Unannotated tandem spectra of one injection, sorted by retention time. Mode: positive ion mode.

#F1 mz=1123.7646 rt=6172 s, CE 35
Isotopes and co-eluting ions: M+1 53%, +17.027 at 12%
762.3870 46.7 | 1036.5437 100.0 | 1106.2618 53.4

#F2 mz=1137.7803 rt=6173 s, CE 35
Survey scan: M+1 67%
570.6271 54.4 | 582.5260 28.7 | 601.8340 40.4 | 685.3372 50.2 | 943.8253 54.5 | 1054.7539 100.0

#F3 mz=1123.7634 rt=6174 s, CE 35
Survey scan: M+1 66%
450.4817 37.4 | 455.6804 39.1 | 563.2186 25.1 | 666.5602 28.1 | 731.8892 59.8 | 780.4558 43.4
800.7830 100.0 | 813.6392 34.9 | 1052.4260 68.4 | 1055.7588 30.3 | 1107.0513 54.2 | 1120.4619 32.4

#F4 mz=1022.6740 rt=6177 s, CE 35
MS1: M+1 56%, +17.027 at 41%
423.0201 4.7 | 427.2231 5.2 | 441.2846 18.1 | 451.0185 5.3 | 455.2008 4.5 | 459.2364 4.1
469.1757 7.9 | 508.2791 4.1 | 536.2336 7.7 | 540.4070 5.2 | 554.4769 8.7 | 564.2777 7.9
582.3386 22.6 | 596.3518 7.0 | 653.3137 9.9 | 663.3406 7.0 | 667.4308 14.2 | 671.4283 80.0
677.6250 4.4 | 681.3936 19.0 | 685.3787 97.9 | 695.4160 10.7 | 760.2739 5.9 | 778.3585 7.0
792.5862 4.0 | 794.4757 15.1 | 810.5911 4.4 | 863.4247 25.5 | 873.4166 5.4 | 891.4941 38.1
905.4766 6.0 | 909.5135 35.1 | 923.4161 8.2 | 986.3240 4.3 | 994.7089 6.8 | 1004.6499 100.0

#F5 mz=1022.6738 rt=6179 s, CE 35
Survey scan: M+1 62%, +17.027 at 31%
441.3797 14.7 | 451.2401 4.3 | 469.2020 10.4 | 483.2391 4.2 | 508.1842 4.8 | 536.2896 8.8
540.4098 5.8 | 554.3685 11.2 | 564.3193 8.7 | 570.5493 4.4 | 572.3314 5.1 | 581.9273 7.7
582.5359 13.0 | 596.3246 4.6 | 653.4003 10.5 | 663.3293 7.0 | 667.4811 8.4 | 671.4285 80.8
677.4158 6.9 | 681.3215 23.9 | 685.4427 100.0 | 695.3388 9.6 | 778.3514 8.9 | 792.4012 5.3
794.3895 24.5 | 845.4446 4.1 | 863.5032 21.5 | 873.4602 5.3 | 891.4574 31.9 | 905.5840 4.2
907.5753 4.2 | 909.6354 27.6 | 923.5078 12.8 | 986.7839 4.7 | 994.5673 12.7 | 1004.6926 95.3

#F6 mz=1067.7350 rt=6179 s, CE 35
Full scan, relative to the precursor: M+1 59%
459.2823 7.7 | 554.2524 4.4 | 572.3296 11.4 | 610.3580 6.3 | 628.3401 7.1 | 685.4504 5.4
703.3553 100.0 | 727.3157 6.0 | 824.2493 4.4 | 840.5336 9.5 | 909.2300 7.4 | 937.4938 20.9
955.4326 15.6 | 1032.5963 5.1 | 1050.5317 55.6

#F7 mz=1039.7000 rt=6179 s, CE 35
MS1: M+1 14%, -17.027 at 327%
442.3307 6.8 | 483.1086 9.6 | 485.3024 7.8 | 555.4196 9.3 | 556.3667 8.7 | 597.3145 15.5
598.3355 14.3 | 623.4769 5.6 | 650.8743 4.9 | 668.5757 12.1 | 669.5043 6.9 | 685.3715 20.1
686.4454 83.6 | 687.4713 100.0 | 688.5348 41.4 | 696.1342 10.1 | 697.2565 19.2 | 793.3597 8.2
794.4373 9.1 | 809.6008 7.7 | 810.4097 6.4 | 811.4874 7.3 | 812.3615 6.4 | 878.3289 5.0
879.5223 12.8 | 880.6051 8.3 | 907.3503 32.2 | 908.6091 15.5 | 924.5566 12.8 | 925.5723 22.9
926.4279 15.8 | 1002.7100 5.3 | 1010.6179 6.1 | 1011.6687 6.4 | 1020.6276 68.2 | 1021.7019 58.1

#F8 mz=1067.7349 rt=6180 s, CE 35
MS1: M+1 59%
459.3469 8.8 | 554.3258 5.3 | 572.2426 7.9 | 610.1833 8.3 | 628.2999 6.7 | 685.4881 10.3
703.4014 100.0 | 709.2471 5.1 | 727.2943 16.0 | 824.1622 7.8 | 840.4962 11.3 | 842.1764 4.6
909.3298 9.8 | 919.1619 5.1 | 937.3939 24.7 | 953.6970 5.2 | 955.5459 18.8 | 1050.5435 65.4

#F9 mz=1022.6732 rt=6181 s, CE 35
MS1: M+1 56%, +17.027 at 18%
395.2254 9.2 | 441.2014 22.8 | 469.4140 10.5 | 483.1784 14.1 | 536.2170 17.4 | 554.4459 15.1
582.2686 22.9 | 583.3531 17.6 | 596.3267 10.7 | 654.4545 8.8 | 667.4524 10.0 | 668.4509 12.3
671.4406 90.9 | 672.5823 59.5 | 681.3715 12.6 | 682.3689 11.1 | 685.4214 81.0 | 686.4195 54.5
695.3693 15.9 | 696.4532 12.7 | 778.5042 10.6 | 793.3511 8.7 | 794.4646 18.6 | 795.4585 14.1
797.3920 9.0 | 863.4397 19.2 | 864.4497 22.3 | 891.4678 31.8 | 892.4694 25.8 | 908.7765 12.1
909.5533 18.5 | 910.5559 24.4 | 923.5244 18.6 | 924.6898 20.1 | 1004.6466 94.7 | 1005.7036 100.0

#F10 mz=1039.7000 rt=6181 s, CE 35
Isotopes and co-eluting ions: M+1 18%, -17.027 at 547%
441.3643 9.3 | 466.9186 8.3 | 578.4083 8.5 | 579.2007 6.8 | 597.5022 7.2 | 598.2959 17.4
668.3734 11.6 | 669.7110 7.2 | 677.7417 8.2 | 680.4734 8.8 | 685.5333 26.0 | 686.4664 67.1
687.4756 100.0 | 688.4856 78.0 | 696.3291 11.5 | 697.8960 12.4 | 793.9282 12.2 | 808.2767 7.4
809.3486 8.0 | 810.6765 28.1 | 811.4071 12.2 | 812.5215 7.2 | 878.2970 7.5 | 879.7263 6.9
880.7010 15.1 | 889.4578 9.0 | 890.5002 11.5 | 907.5636 19.5 | 908.6125 32.1 | 922.4950 7.1
924.5510 11.0 | 925.4468 13.5 | 926.5662 25.5 | 1003.4841 11.9 | 1020.8521 38.7 | 1021.7145 97.5

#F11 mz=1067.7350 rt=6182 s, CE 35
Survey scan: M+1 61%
431.0229 4.6 | 457.4709 7.5 | 481.2455 6.8 | 506.4637 11.5 | 559.3788 5.6 | 579.1256 5.6
624.8599 6.1 | 684.3218 4.2 | 687.6027 7.5 | 698.2335 5.1 | 699.9073 14.6 | 700.7035 15.4
748.2677 11.2 | 799.7367 6.6 | 805.0929 19.6 | 836.7665 22.1 | 840.6479 19.4 | 871.2625 13.1
913.4193 5.1 | 931.4570 9.5 | 936.4097 5.9 | 1008.3403 25.7 | 1014.5729 7.6 | 1030.8904 10.0
1048.9624 39.9 | 1049.7952 100.0

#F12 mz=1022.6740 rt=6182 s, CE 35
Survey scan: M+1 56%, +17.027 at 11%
441.2157 13.2 | 469.2323 9.1 | 483.1891 7.9 | 554.3182 10.7 | 564.2156 8.9 | 582.3208 19.7
583.3130 8.2 | 596.3300 7.9 | 597.3741 5.7 | 653.4529 12.6 | 654.4766 6.4 | 667.4875 10.3
671.4656 100.0 | 672.5400 39.6 | 681.3428 9.7 | 682.3893 7.4 | 685.4286 60.8 | 686.5024 31.3
695.4316 19.5 | 696.5146 10.0 | 778.4036 5.8 | 792.5430 6.6 | 794.5714 10.4 | 795.4146 8.2
863.3625 16.6 | 864.3699 12.0 | 891.4662 32.6 | 892.4779 20.8 | 909.5718 13.6 | 910.5201 10.0
923.4330 15.7 | 924.6814 13.2 | 994.5807 6.0 | 995.6661 7.8 | 1004.6420 72.7 | 1005.7135 54.8

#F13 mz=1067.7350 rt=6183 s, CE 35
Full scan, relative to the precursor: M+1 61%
366.3002 4.3 | 459.2412 12.1 | 473.3942 4.9 | 554.1968 8.2 | 572.3203 14.1 | 610.3807 8.2
628.2032 7.0 | 685.4619 11.0 | 691.4385 5.2 | 703.4802 100.0 | 707.4086 4.7 | 709.4250 10.3
727.2993 11.9 | 824.5485 8.0 | 840.3676 8.3 | 842.5686 4.1 | 909.4580 12.6 | 919.4021 8.6
937.3298 25.0 | 955.5281 19.5 | 1040.6262 5.4 | 1050.5844 60.4

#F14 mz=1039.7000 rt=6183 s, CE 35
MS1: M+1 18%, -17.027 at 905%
442.4293 10.9 | 443.3589 6.6 | 509.4307 6.3 | 555.4000 7.6 | 556.4552 11.4 | 579.4155 7.8
596.3314 9.7 | 597.3959 19.7 | 598.4292 14.3 | 599.5658 7.4 | 668.3872 7.3 | 669.6716 15.8
678.0668 6.2 | 685.4097 25.2 | 686.4753 54.5 | 687.4929 85.1 | 688.4737 58.2 | 696.4427 7.8
697.5554 10.0 | 698.5176 5.5 | 712.3727 5.7 | 794.4819 9.6 | 795.5054 5.9 | 810.5195 13.7
811.6055 21.4 | 879.5355 16.8 | 880.3931 24.7 | 906.5753 11.3 | 907.5723 21.4 | 908.5625 26.0
922.6721 6.1 | 925.6262 16.4 | 926.6367 28.4 | 1011.5342 6.5 | 1020.6489 23.7 | 1021.5990 100.0

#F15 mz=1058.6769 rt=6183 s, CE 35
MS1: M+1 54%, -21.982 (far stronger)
391.4202 4.1 | 463.3673 26.2 | 594.5422 11.9 | 707.6010 65.0 | 742.5604 26.1 | 814.5190 100.0
832.6274 11.1 | 945.6310 54.2 | 960.8706 8.1 | 986.7797 24.7 | 1030.7802 15.2 | 1040.6868 8.8

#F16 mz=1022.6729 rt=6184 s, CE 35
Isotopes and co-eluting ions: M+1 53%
441.3096 15.4 | 469.2432 5.3 | 483.1365 11.6 | 536.1880 10.3 | 540.3419 6.1 | 554.3251 9.7
564.2468 4.7 | 578.4989 4.9 | 582.3455 17.5 | 596.2694 9.8 | 597.2101 4.8 | 653.4906 12.4
667.4779 6.4 | 671.4237 100.0 | 672.4128 25.0 | 677.3846 7.7 | 681.3770 8.5 | 685.4223 51.0
686.4136 12.8 | 695.3605 18.1 | 696.4393 6.5 | 792.8643 7.3 | 794.4739 11.0 | 795.5288 6.7
810.4984 6.1 | 863.4236 21.5 | 864.5125 11.3 | 891.5376 22.9 | 892.4840 10.9 | 907.5363 6.2
908.6935 6.8 | 909.6276 7.4 | 923.5404 17.0 | 924.6599 7.7 | 1004.5734 62.6 | 1005.5863 39.6

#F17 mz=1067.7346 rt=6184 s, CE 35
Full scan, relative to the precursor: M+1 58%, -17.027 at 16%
357.0862 30.2 | 381.3115 23.4 | 409.2569 12.0 | 443.3309 22.8 | 486.4620 13.9 | 543.5511 8.3
604.9606 28.5 | 625.5695 10.6 | 640.3969 11.6 | 670.8438 13.4 | 685.1841 8.1 | 686.0447 13.1
699.9298 12.9 | 711.3376 8.6 | 715.4717 34.4 | 725.6434 20.3 | 785.6569 14.2 | 791.1918 11.9
807.6460 11.2 | 819.6799 15.1 | 821.5135 21.4 | 835.3082 9.6 | 841.8429 11.1 | 845.8191 9.2
857.2679 13.1 | 935.6661 23.9 | 942.7936 20.3 | 955.8024 11.4 | 978.8181 10.1 | 994.2419 13.9
1003.8405 13.5 | 1023.8159 14.6 | 1026.2202 46.9 | 1030.5333 20.1 | 1048.6847 100.0 | 1049.6511 98.4

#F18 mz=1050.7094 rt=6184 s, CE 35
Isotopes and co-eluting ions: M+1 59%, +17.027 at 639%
409.6809 6.8 | 455.2029 9.1 | 465.1992 6.5 | 473.3491 4.1 | 483.2893 11.8 | 521.8539 4.4
550.1583 5.7 | 568.3258 6.1 | 578.4005 9.5 | 584.5678 5.8 | 596.2439 17.5 | 681.7195 20.2
695.5997 4.9 | 699.5359 100.0 | 709.5122 17.0 | 804.4404 6.6 | 806.6809 8.3 | 822.4816 13.5
824.5514 8.8 | 891.5927 17.0 | 892.7581 5.7 | 901.4319 6.6 | 917.8073 4.3 | 918.9901 8.6
919.6561 27.1 | 937.4703 17.6 | 1032.5634 72.3

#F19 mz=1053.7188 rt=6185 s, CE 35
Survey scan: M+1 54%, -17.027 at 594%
353.1971 28.5 | 363.1979 10.6 | 460.1825 10.6 | 476.9321 13.9 | 483.2198 14.0 | 497.2966 7.8
543.5889 31.3 | 545.5504 50.0 | 578.2859 29.9 | 609.3915 60.6 | 614.5154 49.7 | 656.5925 26.3
669.7156 17.2 | 671.0023 19.1 | 690.1331 10.6 | 704.7217 18.8 | 705.7102 38.3 | 713.4108 31.3
793.3767 16.7 | 810.4071 13.4 | 816.8361 33.1 | 826.2925 12.9 | 827.7462 25.3 | 836.4502 29.4
843.4133 32.7 | 869.2307 17.6 | 885.8682 14.3 | 908.8027 15.9 | 943.5233 35.4 | 954.0669 19.7
956.8583 77.2 | 977.7660 64.7 | 1023.9829 44.9 | 1027.7288 28.8 | 1037.3552 100.0

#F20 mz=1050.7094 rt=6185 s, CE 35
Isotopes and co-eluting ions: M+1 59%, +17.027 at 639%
437.3651 7.0 | 455.1643 16.3 | 456.3019 10.1 | 479.2892 6.9 | 482.9958 12.2 | 483.8543 10.4
522.8746 7.1 | 560.6383 6.9 | 568.8149 7.0 | 581.1839 10.2 | 596.3585 38.5 | 597.6090 14.2
663.3267 9.0 | 673.9017 20.6 | 682.4781 21.7 | 691.5612 7.7 | 692.3076 23.1 | 699.4655 46.3
700.4371 100.0 | 709.7327 33.0 | 714.5042 19.0 | 795.5717 7.5 | 805.3309 7.4 | 807.5121 18.2
823.4961 18.4 | 825.2448 12.8 | 891.7610 20.3 | 892.6018 22.6 | 893.8015 9.0 | 902.4642 8.0
920.0458 34.3 | 920.9176 24.1 | 936.4529 12.0 | 938.5756 30.9 | 1006.1589 11.6 | 1033.4888 69.7

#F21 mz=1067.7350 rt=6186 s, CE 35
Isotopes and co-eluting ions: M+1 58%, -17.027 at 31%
342.8124 39.7 | 408.4286 13.1 | 512.2117 13.6 | 697.4651 18.1 | 699.7778 14.7 | 715.5978 59.8
736.2915 29.7 | 823.7831 27.5 | 935.4725 13.4 | 990.8424 100.0 | 1031.8530 15.9 | 1048.7025 66.7
1049.7581 17.0

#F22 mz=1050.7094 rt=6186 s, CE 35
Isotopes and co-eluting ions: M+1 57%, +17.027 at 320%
342.2408 13.0 | 352.2998 13.9 | 408.0995 5.7 | 455.3430 50.6 | 465.2087 23.2 | 483.3621 28.5
540.4663 6.9 | 560.3173 8.9 | 568.3060 13.9 | 578.2583 10.6 | 586.2545 11.5 | 596.2134 39.8
614.2239 7.1 | 673.2360 15.6 | 681.4484 15.0 | 691.6320 11.3 | 699.5533 100.0 | 709.4216 37.4
711.4801 12.9 | 788.5968 8.2 | 794.0713 5.9 | 806.0588 11.3 | 806.6807 23.6 | 816.9050 9.3
822.3479 44.3 | 824.3947 18.2 | 891.6962 23.2 | 901.6556 9.8 | 917.6167 9.4 | 919.4933 57.2
923.8754 7.0 | 935.8522 27.6 | 937.7500 46.9 | 1005.7013 6.0 | 1022.6392 26.9 | 1032.6140 88.0

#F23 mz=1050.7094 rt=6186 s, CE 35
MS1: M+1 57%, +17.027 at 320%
352.1893 11.5 | 455.3093 16.9 | 465.1089 9.0 | 483.5384 20.9 | 484.4631 7.5 | 569.3995 14.2
578.3885 19.5 | 596.4825 17.4 | 597.3347 19.9 | 647.2272 9.9 | 673.6244 9.9 | 674.2285 8.6
692.1652 12.2 | 699.5330 52.4 | 700.5518 100.0 | 709.4660 14.3 | 710.4246 13.1 | 711.2084 12.0
712.2303 7.3 | 778.3853 8.3 | 806.5408 9.7 | 823.6500 25.0 | 825.5762 12.6 | 874.5509 8.9
891.2605 8.6 | 892.4728 30.8 | 917.8035 8.8 | 919.7545 21.1 | 920.5840 24.3 | 936.7625 9.1
938.2639 27.0 | 938.9025 8.5 | 1015.6664 17.7 | 1023.7671 14.8 | 1032.6637 12.2 | 1033.5881 62.3

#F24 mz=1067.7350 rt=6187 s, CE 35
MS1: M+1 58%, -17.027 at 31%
366.3758 10.5 | 403.4177 6.8 | 427.9436 10.3 | 459.3953 12.4 | 460.3751 6.5 | 548.1616 15.9
572.7620 5.5 | 610.6034 4.4 | 628.1786 6.0 | 703.7915 43.8 | 704.4824 100.0 | 841.3073 17.8
863.1321 9.7 | 892.6833 8.7 | 954.7562 6.0 | 960.0979 10.1 | 1009.3136 16.1 | 1021.8472 10.0
1051.6736 59.5 | 1052.3438 16.3

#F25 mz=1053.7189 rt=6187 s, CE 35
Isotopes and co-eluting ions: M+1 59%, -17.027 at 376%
314.2110 15.4 | 373.0927 12.1 | 400.2987 23.6 | 444.8945 10.6 | 488.3678 21.8 | 555.5237 12.9
560.6095 24.9 | 569.1663 33.4 | 571.6724 20.1 | 586.4841 31.4 | 597.4453 44.7 | 642.2184 21.8
686.6409 12.1 | 687.5677 13.0 | 689.3888 18.6 | 701.5156 10.0 | 702.6496 27.0 | 704.3809 31.6
705.3134 100.0 | 709.2995 5.3 | 753.4902 8.3 | 809.7158 12.0 | 824.5474 18.5 | 831.1785 10.0
844.6924 36.3 | 895.5815 9.1 | 942.3687 27.3 | 1019.7573 24.5 | 1021.6647 6.0 | 1037.6321 67.9
1038.7668 19.1

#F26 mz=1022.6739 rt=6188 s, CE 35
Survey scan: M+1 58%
441.2892 8.4 | 442.2667 13.4 | 466.2593 8.0 | 483.1823 8.7 | 484.2989 9.0 | 554.4189 9.3
555.4818 9.2 | 582.4512 13.2 | 583.4821 18.7 | 596.3575 7.8 | 597.3462 14.6 | 654.4532 15.8
660.4275 7.6 | 671.4443 51.2 | 672.4501 100.0 | 673.4789 25.6 | 678.4677 8.0 | 685.4453 10.0
686.4385 17.6 | 695.3967 9.1 | 696.4418 19.8 | 793.5760 10.7 | 794.5334 8.6 | 795.5774 14.2
796.4070 8.1 | 864.4160 24.1 | 865.5173 9.6 | 892.4744 22.9 | 893.5021 15.1 | 906.5480 7.6
908.6595 12.4 | 909.6807 7.9 | 924.5669 20.5 | 995.5400 8.9 | 1005.5962 69.6 | 1006.6003 42.2

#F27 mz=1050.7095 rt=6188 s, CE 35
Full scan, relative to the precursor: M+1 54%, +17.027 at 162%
437.3226 9.3 | 447.4673 5.0 | 455.3138 20.5 | 483.2712 7.0 | 550.6561 5.2 | 568.4084 19.8
578.6044 5.7 | 584.4624 4.0 | 596.3114 29.2 | 681.5195 17.0 | 691.3369 6.2 | 699.5156 100.0
709.4031 21.3 | 711.5594 5.4 | 778.4047 6.8 | 788.4679 6.8 | 804.2905 4.5 | 806.5441 17.6
808.4790 4.2 | 822.5421 22.3 | 824.4232 5.5 | 891.4697 14.6 | 901.3799 9.4 | 919.5042 23.6
937.5754 26.7 | 1032.7074 55.4

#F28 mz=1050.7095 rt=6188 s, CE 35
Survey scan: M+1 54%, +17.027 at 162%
340.0127 10.1 | 437.2720 8.6 | 455.2572 32.3 | 465.2922 8.1 | 466.2450 13.8 | 483.2456 11.8
484.0607 11.3 | 523.1481 10.2 | 552.5327 10.5 | 568.4872 8.3 | 569.5527 16.1 | 579.3127 18.3
584.7616 15.8 | 585.7186 9.5 | 596.8336 47.9 | 597.6208 15.5 | 682.6552 29.1 | 686.5961 8.3
692.3820 8.6 | 699.4563 71.5 | 700.4619 100.0 | 709.2961 21.1 | 710.5481 45.9 | 806.4332 9.2
807.6741 12.8 | 822.5289 33.1 | 823.7509 29.0 | 825.5856 13.7 | 874.4055 9.8 | 892.6582 36.6
920.3555 70.2 | 936.6404 11.6 | 938.0509 43.8 | 938.7823 17.5 | 1023.6499 24.5 | 1033.5581 82.9

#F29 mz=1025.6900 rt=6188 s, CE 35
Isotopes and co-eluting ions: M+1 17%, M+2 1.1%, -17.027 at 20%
442.4045 15.2 | 443.3589 8.7 | 467.2514 5.9 | 483.9673 9.6 | 557.4558 7.2 | 572.3723 6.0
584.3156 10.7 | 598.2937 8.4 | 656.4268 6.3 | 671.4236 11.5 | 672.4037 39.8 | 673.3649 75.8
674.4135 36.9 | 686.6942 6.2 | 687.4318 9.7 | 688.5182 6.8 | 697.4742 17.5 | 698.4992 8.5
699.4491 6.8 | 793.2017 11.0 | 794.1947 11.3 | 795.1809 9.5 | 796.6885 6.9 | 797.4021 8.5
866.0037 10.3 | 866.6438 16.6 | 893.6365 21.8 | 894.6648 15.4 | 910.3213 6.7 | 912.5726 11.6
925.5657 7.4 | 926.6168 28.7 | 989.6754 11.6 | 997.5312 8.3 | 1006.5261 7.4 | 1007.5582 100.0

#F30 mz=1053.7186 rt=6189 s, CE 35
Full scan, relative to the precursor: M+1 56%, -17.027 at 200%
297.1981 38.9 | 364.4183 58.7 | 373.2144 44.2 | 414.3015 36.5 | 439.1313 41.1 | 487.4385 17.4
552.3247 35.9 | 556.3903 42.6 | 561.6334 25.0 | 571.2289 20.9 | 573.0637 16.3 | 581.4636 40.4
652.2050 31.9 | 689.3107 25.0 | 690.4625 37.1 | 702.5900 100.0 | 705.0314 79.2 | 725.6198 31.9
728.6443 69.5 | 810.6742 88.6 | 826.6809 22.0 | 829.6360 39.7 | 840.8661 58.1 | 878.6364 58.3
940.5847 96.8 | 943.9083 12.7 | 1013.8110 15.6 | 1037.2898 20.4 | 1037.8915 86.8

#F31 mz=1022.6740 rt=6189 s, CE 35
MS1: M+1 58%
441.3065 12.6 | 442.3165 11.3 | 483.3290 8.5 | 484.2024 7.8 | 554.2476 7.2 | 555.3253 11.3
582.3875 11.9 | 583.5013 9.4 | 596.1693 9.0 | 597.2653 14.3 | 654.4197 13.9 | 671.4387 41.3
672.4633 100.0 | 673.4783 59.8 | 678.5282 7.4 | 686.5277 14.3 | 687.5898 8.7 | 695.4147 9.8
696.4229 20.5 | 697.4255 11.4 | 792.6019 7.6 | 794.5348 7.1 | 795.4200 11.5 | 796.4360 8.2
810.7905 10.2 | 863.9545 11.2 | 865.2893 22.5 | 892.5630 15.8 | 893.5201 24.0 | 907.4966 12.5
909.5565 8.5 | 910.6129 8.4 | 924.6843 13.0 | 925.6445 20.2 | 1005.7366 46.8 | 1006.6143 83.8

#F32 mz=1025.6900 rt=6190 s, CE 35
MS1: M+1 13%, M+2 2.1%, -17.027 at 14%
441.2697 10.8 | 442.3050 7.6 | 483.2526 8.3 | 556.4967 11.1 | 557.3088 8.5 | 597.3397 10.5
598.3220 7.9 | 654.5050 9.4 | 655.4609 11.0 | 671.3643 15.6 | 672.4017 52.1 | 673.4554 67.7
674.4428 54.8 | 679.3190 7.5 | 687.5807 11.2 | 688.5726 8.6 | 696.4391 9.9 | 697.4335 20.0
698.4415 10.1 | 766.4534 7.5 | 794.5039 9.8 | 795.4558 13.1 | 796.7366 9.6 | 797.5884 15.8
865.6331 13.2 | 866.6053 13.9 | 893.1010 8.0 | 893.7394 7.4 | 894.6057 27.5 | 908.7080 7.2
910.8544 6.9 | 925.6611 7.4 | 926.5200 21.3 | 997.6259 9.8 | 1006.8693 25.8 | 1007.6383 100.0

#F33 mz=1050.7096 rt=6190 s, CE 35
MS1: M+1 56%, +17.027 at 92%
438.2993 17.4 | 455.1492 38.8 | 456.3475 15.1 | 484.3944 28.0 | 569.3389 33.7 | 585.3873 16.9
586.6703 23.5 | 596.2617 22.9 | 597.2357 26.0 | 598.3958 28.1 | 681.4144 21.8 | 682.8659 16.5
683.5264 20.4 | 699.6291 85.1 | 700.5540 100.0 | 701.5638 68.0 | 709.6219 37.8 | 711.5677 42.5
807.4843 25.1 | 808.4005 15.2 | 823.4330 14.3 | 824.4999 35.9 | 825.5131 14.3 | 826.5146 34.2
892.5363 19.3 | 893.4386 23.1 | 919.6565 34.2 | 920.7542 49.9 | 921.5675 61.6 | 937.2994 23.7
939.6858 20.4 | 1006.7385 14.6 | 1007.9250 18.4 | 1033.5305 46.9 | 1034.4001 58.2 | 1035.0615 65.6

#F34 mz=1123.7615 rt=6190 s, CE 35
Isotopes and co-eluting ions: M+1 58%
465.3399 10.4 | 633.6224 16.9 | 741.7548 80.4 | 883.7505 100.0 | 1106.5469 39.9 | 1119.3198 29.3

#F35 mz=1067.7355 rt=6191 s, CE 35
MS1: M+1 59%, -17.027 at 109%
451.4863 29.0 | 498.0338 23.1 | 568.0850 34.6 | 629.6061 14.1 | 692.2885 39.2 | 703.8744 100.0
704.8900 8.3 | 718.2660 8.9 | 740.6141 21.9 | 775.4713 25.8 | 838.8833 20.7 | 849.6229 16.3
871.9874 47.9 | 938.2206 15.2 | 951.9091 40.3 | 1034.0566 10.5 | 1051.8077 37.4 | 1052.8616 72.8

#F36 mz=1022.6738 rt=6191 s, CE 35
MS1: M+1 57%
441.3631 10.2 | 442.3508 9.9 | 484.2769 9.5 | 555.4081 8.7 | 556.3069 6.2 | 579.3677 5.9
582.4716 7.0 | 583.4213 14.5 | 596.4531 9.3 | 597.4236 16.8 | 598.3635 7.1 | 654.4916 13.0
655.4437 8.9 | 671.4515 44.1 | 672.4984 90.0 | 673.4337 60.2 | 695.6699 6.1 | 696.4127 17.4
697.3706 14.5 | 793.4888 8.9 | 794.4263 13.2 | 795.5177 10.9 | 796.5267 8.5 | 810.5663 5.9
864.4984 11.6 | 865.5220 26.7 | 892.6772 15.9 | 893.5134 25.0 | 907.5739 7.9 | 909.6077 10.3
924.6014 6.3 | 925.6007 30.9 | 988.6411 8.7 | 996.5997 8.3 | 1005.6091 34.3 | 1006.7097 100.0

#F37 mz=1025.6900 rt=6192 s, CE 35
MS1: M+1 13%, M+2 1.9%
442.3187 11.0 | 484.3877 5.2 | 556.3947 5.5 | 580.3528 8.3 | 584.3774 6.2 | 597.5499 5.7
598.4448 7.3 | 654.7671 4.8 | 655.5878 6.5 | 656.4186 7.0 | 671.6309 12.6 | 672.5156 46.9
673.4697 50.1 | 674.5029 41.7 | 680.4293 4.4 | 687.5565 5.6 | 696.3462 7.7 | 697.2703 9.7
698.4343 12.8 | 794.8468 5.3 | 795.6311 9.5 | 797.4293 5.2 | 813.3229 5.5 | 864.0083 4.6
865.1349 5.4 | 866.5115 13.6 | 892.6553 5.7 | 893.7338 12.5 | 894.5800 14.4 | 910.6481 7.3
912.7520 5.5 | 925.6769 8.4 | 926.6892 18.3 | 989.6232 5.3 | 997.5587 7.9 | 1007.4752 100.0

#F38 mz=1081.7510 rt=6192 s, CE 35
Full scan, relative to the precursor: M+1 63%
399.4007 7.3 | 966.6344 9.0 | 968.8649 4.9 | 986.4250 6.2 | 1005.7252 7.5 | 1022.6724 19.2
1023.5730 100.0 | 1037.5052 8.5 | 1063.4147 25.3 | 1064.4340 9.2

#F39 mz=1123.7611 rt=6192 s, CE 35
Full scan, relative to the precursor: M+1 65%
689.7101 68.5 | 754.5568 34.5 | 779.1870 23.7 | 1062.5100 100.0

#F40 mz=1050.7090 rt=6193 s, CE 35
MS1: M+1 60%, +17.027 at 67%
352.2045 15.7 | 409.1540 7.9 | 455.2908 27.8 | 484.3400 37.2 | 523.0160 9.5 | 550.4724 10.7
568.3746 10.1 | 569.4351 20.2 | 579.4092 12.9 | 580.3627 11.5 | 586.3606 12.3 | 587.3915 11.5
596.4849 9.2 | 597.3566 16.4 | 674.0338 9.3 | 682.7053 20.5 | 699.5182 41.1 | 700.4984 100.0
701.4240 54.6 | 709.4827 7.9 | 710.4778 12.6 | 711.5885 19.0 | 808.4822 27.4 | 823.7166 12.9
824.8800 18.1 | 892.6012 9.3 | 893.6270 8.4 | 894.5204 7.8 | 920.2104 49.1 | 920.9652 9.3
936.7756 19.8 | 938.5129 14.5 | 939.5385 13.4 | 1016.5676 13.6 | 1033.6907 59.9 | 1034.9006 35.9

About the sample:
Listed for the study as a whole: food metagenome, blank sample
Acquired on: LTQ-FT (Thermo Fisher Scientific)
Sample: organism: food metagenome; food: Natto
Study: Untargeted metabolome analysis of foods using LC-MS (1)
